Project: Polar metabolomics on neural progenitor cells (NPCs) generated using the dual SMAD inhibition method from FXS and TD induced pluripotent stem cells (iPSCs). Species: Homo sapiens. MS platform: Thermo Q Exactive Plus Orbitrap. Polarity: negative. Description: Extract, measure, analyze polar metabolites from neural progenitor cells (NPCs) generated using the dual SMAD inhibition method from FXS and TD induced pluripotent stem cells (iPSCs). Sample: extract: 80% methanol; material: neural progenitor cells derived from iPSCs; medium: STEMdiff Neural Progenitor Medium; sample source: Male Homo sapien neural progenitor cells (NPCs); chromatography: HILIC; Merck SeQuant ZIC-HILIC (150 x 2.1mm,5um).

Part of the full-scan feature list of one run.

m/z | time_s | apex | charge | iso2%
94.040 | 633 | 3.9e5 | - | -
136.948 | 633 | 3.9e5 | - | -
230.068 | 633 | 3.7e5 | - | -
141.066 | 633 | 3.7e5 | - | -
155.045 | 633 | 3.5e5 | - | -
220.083 | 633 | 3.5e5 | - | -
108.032 | 633 | 3.3e5 | - | -
160.070 | 633 | 2.7e5 | - | -
119.043 | 633 | 2.6e5 | - | -
252.924 | 633 | 2.4e5 | - | -
130.050 | 633 | 2.4e5 | - | -
188.082 | 633 | 2.3e5 | - | -
282.111 | 633 | 2.2e5 | - | -
188.046 | 633 | 2.2e5 | - | -
99.007 | 633 | 2.1e5 | - | -
204.052 | 633 | 2.1e5 | - | -
268.095 | 633 | 1.9e5 | - | -
198.041 | 633 | 1.7e5 | - | -
179.093 | 633 | 1.7e5 | - | -
203.076 | 633 | 1.7e5 | - | -
119.048 | 633 | 1.7e5 | - | -
148.070 | 633 | 1.7e5 | - | -
238.084 | 633 | 1.7e5 | - | -
175.098 | 633 | 1.6e5 | - | -
131.060 | 633 | 1.6e5 | - | -
160.087 | 633 | 1.5e5 | - | -
227.093 | 633 | 1.5e5 | - | -
204.077 | 633 | 1.5e5 | - | -
208.072 | 633 | 1.5e5 | - | -
288.084 | 633 | 1.4e5 | - | -
117.019 | 634 | 9.9e5 | - | -
198.917 | 634 | 3.3e5 | - | -
132.039 | 634 | 3.1e5 | - | -
187.073 | 634 | 2.6e5 | - | -
99.055 | 634 | 2.6e5 | - | -
164.057 | 634 | 2.5e5 | - | -
181.072 | 634 | 2.4e5 | - | -
121.003 | 634 | 2.0e5 | - | -
131.043 | 634 | 1.8e5 | - | -
98.954 | 634 | 1.8e5 | - | -
71.012 | 634 | 1.8e5 | - | -
192.041 | 634 | 1.6e5 | - | -
162.041 | 634 | 1.6e5 | - | -
163.025 | 634 | 1.5e5 | - | -
314.894 | 634 | 1.5e5 | - | -
192.052 | 634 | 1.5e5 | - | -
76.003 | 636 | 7.4e5 | - | -
154.061 | 636 | 6.2e5 | - | -
118.003 | 636 | 4.7e5 | - | -
242.104 | 636 | 4.3e5 | - | -
84.027 | 636 | 4.1e5 | - | -
109.003 | 636 | 4.0e5 | - | -
118.950 | 636 | 3.4e5 | - | -
146.046 | 636 | 3.0e5 | - | -
85.003 | 636 | 3.0e5 | - | -
267.100 | 636 | 2.9e5 | - | -
209.067 | 636 | 2.6e5 | - | -
100.998 | 636 | 2.4e5 | - | -
96.976 | 636 | 2.4e5 | - | -
85.039 | 636 | 2.2e5 | - | -
124.058 | 636 | 2.0e5 | - | -
170.996 | 636 | 1.8e5 | - | -
165.066 | 636 | 1.7e5 | - | -
235.083 | 636 | 1.7e5 | - | -
96.019 | 636 | 1.6e5 | - | -
165.040 | 637 | 8.4e5 | - | -
194.936 | 637 | 2.6e5 | - | -
234.913 | 637 | 2.4e5 | - | -
174.937 | 637 | 1.9e5 | - | -
236.023 | 637 | 1.3e6 | 1 | 5
313.004 | 637 | 4.8e5 | 1 | -
390.982 | 637 | 2.3e5 | 1 | -
158.943 | 639 | 2.5e5 | - | -
264.943 | 639 | 2.1e5 | - | -
254.991 | 639 | 9.4e5 | 1 | -
209.030 | 640 | 6.0e5 | - | -
239.105 | 640 | 4.4e5 | - | -
234.099 | 640 | 3.1e5 | - | -
139.014 | 640 | 2.8e5 | - | -
257.079 | 640 | 2.4e5 | - | -
222.078 | 640 | 2.3e5 | - | -
226.084 | 640 | 2.1e5 | - | -
294.111 | 640 | 2.1e5 | - | -
281.116 | 640 | 2.1e5 | - | -
278.116 | 640 | 1.8e5 | - | -
195.067 | 640 | 1.7e5 | - | -
244.120 | 640 | 1.6e5 | - | -
233.104 | 640 | 1.5e5 | - | -
141.020 | 640 | 1.5e5 | - | -
324.919 | 640 | 1.5e5 | - | -
256.095 | 640 | 1.4e5 | - | -
266.116 | 640 | 2.0e5 | - | -
173.082 | 641 | 1.3e6 | - | -
150.030 | 641 | 1.3e6 | - | -
216.088 | 641 | 1.3e6 | - | -
166.061 | 641 | 1.3e6 | - | -
133.040 | 641 | 1.2e6 | - | -
152.045 | 641 | 1.2e6 | - | -
214.073 | 641 | 1.2e6 | - | -
139.050 | 641 | 1.1e6 | - | -
228.089 | 641 | 1.1e6 | - | -
201.077 | 641 | 1.1e6 | - | -
134.071 | 641 | 1.1e6 | - | -
138.030 | 641 | 1.1e6 | - | -
184.062 | 641 | 1.1e6 | - | -
108.055 | 641 | 1.0e6 | - | -
135.055 | 641 | 1.0e6 | - | -
213.089 | 641 | 9.9e5 | - | -
210.078 | 641 | 9.8e5 | - | -
117.019 | 641 | 9.3e5 | - | -
188.057 | 641 | 9.2e5 | - | -
191.057 | 641 | 9.2e5 | - | -
120.019 | 641 | 9.1e5 | - | -
165.077 | 641 | 9.0e5 | - | -
158.046 | 641 | 8.8e5 | - | -
161.082 | 641 | 8.8e5 | - | -
178.061 | 641 | 8.7e5 | - | -
96.055 | 641 | 8.5e5 | - | -
135.066 | 641 | 8.4e5 | - | -
225.089 | 641 | 8.4e5 | 1 | -
174.066 | 641 | 8.1e5 | - | -
160.062 | 641 | 7.9e5 | - | -
183.067 | 641 | 7.9e5 | - | -
205.072 | 641 | 7.8e5 | - | -
147.030 | 641 | 7.7e5 | - | -
193.072 | 641 | 7.7e5 | - | -
151.061 | 641 | 7.6e5 | - | -
151.050 | 641 | 7.6e5 | - | -
164.082 | 641 | 7.5e5 | - | -
203.093 | 641 | 7.5e5 | - | -
200.093 | 641 | 7.4e5 | - | -
200.057 | 641 | 7.4e5 | - | -
185.082 | 641 | 7.1e5 | - | -
119.060 | 641 | 7.1e5 | - | -
191.093 | 641 | 7.1e5 | - | -
212.093 | 641 | 7.0e5 | - | -
174.077 | 641 | 6.9e5 | - | -
204.088 | 641 | 6.9e5 | - | -
115.014 | 641 | 6.6e5 | - | -
162.077 | 641 | 6.4e5 | - | -
203.057 | 641 | 6.4e5 | - | -
196.062 | 641 | 6.4e5 | - | -
158.071 | 641 | 6.3e5 | - | -
176.046 | 641 | 6.3e5 | - | -
159.030 | 641 | 6.3e5 | - | -
135.019 | 641 | 6.1e5 | - | -
158.035 | 641 | 6.1e5 | - | -
177.041 | 641 | 6.1e5 | - | -
243.100 | 641 | 6.0e5 | - | -
156.056 | 641 | 6.0e5 | - | -
255.100 | 641 | 6.0e5 | - | -
237.089 | 641 | 5.9e5 | - | -
199.062 | 641 | 5.8e5 | - | -
226.073 | 641 | 5.8e5 | - | -
176.057 | 641 | 5.8e5 | - | -
169.051 | 641 | 5.6e5 | - | -
176.082 | 641 | 5.5e5 | - | -
229.084 | 641 | 5.3e5 | - | -
241.084 | 641 | 5.3e5 | - | -
232.084 | 641 | 5.2e5 | - | -
211.073 | 641 | 5.2e5 | - | -
142.040 | 641 | 5.2e5 | - | -
218.068 | 641 | 5.1e5 | - | -
162.030 | 641 | 5.1e5 | - | -
149.035 | 641 | 5.1e5 | - | -
230.104 | 641 | 5.0e5 | - | -
185.046 | 641 | 4.8e5 | - | -
207.088 | 641 | 4.8e5 | - | -
143.035 | 641 | 4.8e5 | - | -
97.003 | 641 | 4.7e5 | - | -
182.056 | 641 | 4.7e5 | - | -
126.030 | 641 | 4.7e5 | - | -
213.078 | 641 | 4.7e5 | - | -
199.073 | 641 | 4.7e5 | - | -
147.055 | 641 | 4.6e5 | - | -
168.040 | 641 | 4.6e5 | - | -
215.093 | 641 | 4.5e5 | - | -
123.030 | 641 | 4.4e5 | - | -
217.073 | 641 | 4.4e5 | - | -
172.051 | 641 | 4.3e5 | - | -
190.061 | 641 | 4.3e5 | - | -
189.041 | 641 | 4.3e5 | - | -
180.040 | 641 | 4.3e5 | - | -
220.083 | 641 | 4.3e5 | - | -
212.057 | 641 | 4.2e5 | - | -
153.029 | 641 | 4.1e5 | - | -
240.089 | 641 | 4.1e5 | - | -
219.088 | 641 | 4.1e5 | - | -
146.046 | 641 | 4.1e5 | - | -
155.035 | 641 | 4.1e5 | - | -
206.068 | 641 | 4.1e5 | - | -
141.029 | 641 | 4.0e5 | - | -
244.952 | 641 | 4.0e5 | - | -
218.104 | 641 | 4.0e5 | - | -
115.029 | 641 | 4.0e5 | - | -
170.046 | 641 | 4.0e5 | - | -
201.089 | 641 | 3.8e5 | - | -
257.115 | 641 | 3.7e5 | - | -
188.093 | 641 | 3.6e5 | - | -
164.056 | 641 | 3.5e5 | - | -
246.099 | 641 | 3.5e5 | - | -
227.105 | 641 | 3.5e5 | - | -
167.056 | 641 | 3.5e5 | - | -
182.046 | 641 | 3.5e5 | - | -
119.035 | 641 | 3.5e5 | - | -
187.073 | 641 | 3.4e5 | - | -
106.043 | 641 | 3.4e5 | - | -
224.094 | 641 | 3.3e5 | - | -
192.077 | 641 | 3.3e5 | - | -
95.060 | 641 | 3.3e5 | - | -
194.056 | 641 | 3.3e5 | - | -
126.018 | 641 | 3.2e5 | - | -
223.073 | 641 | 3.2e5 | - | -
197.082 | 641 | 3.2e5 | - | -
197.057 | 641 | 3.0e5 | - | -
252.100 | 641 | 3.0e5 | - | -
215.068 | 641 | 3.0e5 | - | -
253.084 | 641 | 2.9e5 | - | -
125.071 | 641 | 2.9e5 | - | -
221.067 | 641 | 2.9e5 | - | -
144.019 | 641 | 2.9e5 | - | -
167.045 | 641 | 2.7e5 | - | -
215.057 | 641 | 2.7e5 | - | -
168.077 | 641 | 2.7e5 | - | -
216.052 | 641 | 2.6e5 | - | -
207.052 | 641 | 2.6e5 | - | -
259.095 | 641 | 2.6e5 | - | -
269.116 | 641 | 2.6e5 | - | -
271.095 | 641 | 2.6e5 | - | -
195.051 | 641 | 2.6e5 | - | -
231.100 | 641 | 2.5e5 | - | -
156.040 | 641 | 2.5e5 | - | -
192.088 | 641 | 2.5e5 | - | -
149.082 | 641 | 2.5e5 | - | -
72.008 | 641 | 2.4e5 | - | -
283.131 | 641 | 2.4e5 | - | -
258.100 | 641 | 2.4e5 | - | -
231.088 | 641 | 2.4e5 | - | -
137.071 | 641 | 2.4e5 | - | -
242.068 | 641 | 2.4e5 | - | -
245.079 | 641 | 2.3e5 | - | -
229.073 | 641 | 2.3e5 | - | -
96.044 | 641 | 2.3e5 | - | -
152.082 | 641 | 2.3e5 | - | -
285.111 | 641 | 2.3e5 | - | -
166.025 | 641 | 2.3e5 | - | -
239.068 | 641 | 2.3e5 | - | -
139.061 | 641 | 2.3e5 | - | -
273.111 | 641 | 2.2e5 | - | -
192.041 | 641 | 2.1e5 | - | -
214.109 | 641 | 2.0e5 | - | -
296.127 | 641 | 2.0e5 | - | -
322.930 | 641 | 2.0e5 | - | -
84.044 | 641 | 1.9e5 | - | -
206.056 | 641 | 1.9e5 | - | -
226.109 | 641 | 1.9e5 | - | -
223.083 | 641 | 1.9e5 | - | -
250.085 | 641 | 1.9e5 | - | -
215.104 | 641 | 1.8e5 | - | -
201.041 | 641 | 1.8e5 | - | -
219.052 | 641 | 1.7e5 | - | -
254.105 | 641 | 1.7e5 | - | -
179.093 | 641 | 1.7e5 | - | -
262.095 | 641 | 1.7e5 | - | -
174.030 | 641 | 1.6e5 | - | -
176.093 | 641 | 1.6e5 | - | -
245.115 | 641 | 1.6e5 | - | -
247.084 | 641 | 1.6e5 | - | -
260.115 | 641 | 1.6e5 | - | -
234.063 | 641 | 1.6e5 | - | -
247.095 | 641 | 1.5e5 | - | -
260.079 | 641 | 1.5e5 | - | -
298.106 | 641 | 1.5e5 | - | -
242.079 | 641 | 1.5e5 | - | -
287.126 | 641 | 1.5e5 | - | -
270.100 | 641 | 1.4e5 | - | -
252.089 | 641 | 1.4e5 | - | -
221.104 | 641 | 1.4e5 | - | -
151.025 | 641 | 1.4e5 | - | -
126.055 | 641 | 1.4e5 | - | -
244.084 | 642 | 3.6e5 | - | -
471.066 | 642 | 2.8e5 | 1 | -
270.111 | 642 | 1.5e5 | - | -
334.958 | 642 | 1.4e5 | - | -
88.987 | 643 | 1.2e6 | - | -
217.084 | 643 | 3.0e5 | - | -
288.950 | 643 | 2.9e5 | - | -
256.084 | 643 | 2.2e5 | - | -
588.075 | 643 | 2.8e5 | 1 | -
655.110 | 643 | 1.7e5 | - | -
210.972 | 644 | 2.7e5 | - | -
228.051 | 644 | 1.7e5 | - | -
170.996 | 644 | 1.6e5 | - | -
306.067 | 645 | 3.3e5 | - | -
635.125 | 645 | 1.6e5 | - | -
275.089 | 646 | 3.0e5 | - | -
246.062 | 646 | 4.5e5 | - | -
354.061 | 646 | 4.4e5 | 1 | -
304.061 | 646 | 2.0e5 | - | -
667.065 | 647 | 7.7e5 | 1 | 43
106.043 | 647 | 1.6e5 | - | -
610.113 | 647 | 1.7e5 | - | -
634.131 | 649 | 3.8e5 | - | -
731.101 | 649 | 3.4e5 | - | -
333.029 | 649 | 2.2e5 | - | -
243.063 | 649 | 1.6e5 | - | -
261.073 | 649 | 1.3e6 | 1 | -
229.046 | 650 | 1.2e6 | 1 | -
113.023 | 650 | 1.9e5 | - | -
132.029 | 650 | 1.7e5 | - | -
275.017 | 650 | 3.5e5 | 1 | -
709.117 | 651 | 5.4e5 | 1 | -
401.050 | 652 | 5.0e5 | 1 | -
404.043 | 652 | 1.9e5 | - | -
345.024 | 653 | 4.9e5 | 1 | -
216.919 | 653 | 3.5e5 | - | -
252.915 | 653 | 3.0e5 | - | -
348.903 | 653 | 2.4e5 | 1 | -
174.936 | 654 | 1.1e6 | - | -
98.954 | 654 | 1.1e6 | - | -
194.936 | 654 | 9.1e5 | - | -
138.969 | 654 | 2.1e5 | - | -
185.154 | 654 | 1.5e5 | - | -
216.909 | 656 | 4.6e5 | - | -
118.941 | 656 | 3.8e5 | - | -
196.922 | 656 | 3.2e5 | - | -
254.904 | 656 | 2.9e5 | - | -
98.963 | 656 | 2.3e5 | - | -
288.987 | 656 | 2.2e5 | - | -
97.958 | 656 | 2.1e5 | - | -
252.462 | 656 | 1.5e5 | - | -
504.930 | 657 | 1.0e6 | 1 | -
137.046 | 657 | 7.4e5 | - | -
84.019 | 657 | 6.0e5 | - | -
76.987 | 657 | 5.8e5 | - | -
118.003 | 657 | 5.1e5 | - | -
79.029 | 657 | 4.4e5 | - | -
109.003 | 657 | 4.4e5 | - | -
72.992 | 657 | 3.6e5 | - | -
85.003 | 657 | 3.5e5 | - | -
100.998 | 657 | 2.2e5 | - | -
166.025 | 657 | 2.2e5 | - | -
204.052 | 657 | 1.9e5 | - | -
154.025 | 657 | 1.8e5 | - | -
87.019 | 657 | 1.7e5 | - | -
153.041 | 657 | 1.5e5 | - | -
216.052 | 657 | 1.5e5 | - | -
142.061 | 657 | 1.5e5 | - | -
251.962 | 657 | 6.4e5 | - | -
442.017 | 657 | 1.7e5 | - | -
169.051 | 659 | 4.0e5 | - | -
402.995 | 659 | 3.2e5 | 1 | -
602.909 | 659 | 2.7e5 | 1 | 16
119.035 | 659 | 2.4e5 | - | -
124.047 | 659 | 2.1e5 | - | -
85.039 | 659 | 1.9e5 | - | -
174.030 | 659 | 1.4e5 | - | -
506.929 | 659 | 1.6e5 | - | -
372.971 | 660 | 1.0e6 | 1 | -
122.054 | 660 | 1.5e5 | - | -
188.082 | 660 | 1.4e5 | - | -
371.974 | 661 | 3.1e5 | - | -
220.083 | 661 | 2.9e5 | - | -
188.046 | 661 | 2.2e5 | - | -
229.073 | 661 | 2.0e5 | - | -
113.023 | 661 | 1.9e5 | - | -
90.026 | 661 | 1.5e5 | - | -
230.999 | 663 | 3.6e5 | - | -
105.018 | 663 | 2.0e5 | - | -
213.001 | 663 | 1.8e5 | - | -
102.055 | 663 | 1.6e5 | - | -
85.028 | 664 | 1.1e6 | - | -
212.988 | 664 | 3.0e5 | - | -
310.979 | 664 | 2.5e5 | - | -
254.991 | 664 | 2.5e5 | - | -
193.023 | 666 | 9.8e5 | - | -
339.992 | 666 | 7.7e5 | 1 | -
168.990 | 666 | 5.3e5 | - | -
293.997 | 666 | 3.9e5 | - | -
296.982 | 666 | 3.7e5 | - | -
217.015 | 666 | 2.3e5 | - | -
450.948 | 666 | 2.1e5 | 1 | -
259.022 | 666 | 2.0e5 | - | -
480.931 | 666 | 1.8e5 | - | -
182.963 | 666 | 1.7e5 | - | -
262.057 | 667 | 2.9e5 | 1 | -
458.949 | 669 | 4.2e5 | 1 | -
212.057 | 669 | 2.7e5 | - | -
106.036 | 669 | 2.3e5 | - | -
189.089 | 669 | 1.9e5 | - | -
190.081 | 669 | 1.8e5 | - | -
181.051 | 669 | 1.6e5 | - | -
119.043 | 669 | 1.5e5 | - | -
216.052 | 669 | 1.5e5 | - | -
360.971 | 670 | 8.2e5 | - | -
398.955 | 670 | 2.5e5 | 1 | -
186.041 | 670 | 1.9e5 | - | -
162.041 | 670 | 1.7e5 | - | -
163.069 | 670 | 1.7e5 | - | -
107.060 | 670 | 1.6e5 | - | -
